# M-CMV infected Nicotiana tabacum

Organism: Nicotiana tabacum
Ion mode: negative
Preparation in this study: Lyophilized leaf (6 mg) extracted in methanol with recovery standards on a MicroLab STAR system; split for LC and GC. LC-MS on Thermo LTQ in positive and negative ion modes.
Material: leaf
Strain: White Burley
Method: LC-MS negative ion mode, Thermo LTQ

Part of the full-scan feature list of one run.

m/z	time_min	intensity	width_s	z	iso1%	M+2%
404.3	3.90	5.5e2	11	-	-	-
860.3	3.90	5.3e2	11	-	-	-
361.3	3.90	5.3e2	5	-	-	-
623.5	3.91	8.3e2	6	-	-	-
295.2	3.91	7.9e2	15	-	-	-
355.2	3.91	6.1e2	13	-	-	-
403.1	3.91	5.5e2	4	-	-	-
277.1	3.91	4.1e3	3	1	28	-
297.2	3.91	1.5e3	12	-	-	-
272.3	3.91	8.3e2	6	-	-	-
437.2	3.91	7.5e2	5	-	-	-
395.1	3.91	6.0e2	7	-	-	-
377.1	3.92	1.5e3	6	-	-	-
733.2	3.92	1.2e3	3	1	34	-
467.3	3.92	1.0e3	13	-	-	-
192.2	3.92	9.8e2	24	-	-	-
348.2	3.92	9.1e2	4	-	-	-
378.2	3.92	8.4e2	7	-	-	-
307.0	3.92	6.6e2	4	-	-	-
360.4	3.92	5.8e2	4	-	-	-
699.3	3.92	5.7e2	9	-	-	-
520.4	3.92	5.5e2	10	-	-	-
263.0	3.92	5.3e2	6	-	-	-
340.3	3.93	2.7e3	2	-	-	-
156.2	3.93	7.8e2	18	-	-	-
659.4	3.93	5.6e2	5	-	-	-
425.0	3.94	1.8e3	2	1	42	-
311.1	3.94	9.1e2	4	-	-	-
527.5	3.94	8.5e2	4	-	-	-
419.3	3.94	7.3e2	3	-	-	-
831.4	3.94	5.8e2	5	-	-	-
540.7	3.94	5.5e2	7	-	-	-
252.1	3.94	5.2e2	12	-	-	-
201.2	3.95	2.1e3	2	-	-	-
294.2	3.95	1.2e3	2	-	-	-
564.5	3.95	1.0e3	5	-	-	-
424.3	3.95	9.9e2	2	-	-	-
803.2	3.95	8.5e2	2	1	65	-
375.3	3.95	7.1e2	14	-	-	-
333.2	3.95	6.1e2	13	-	-	-
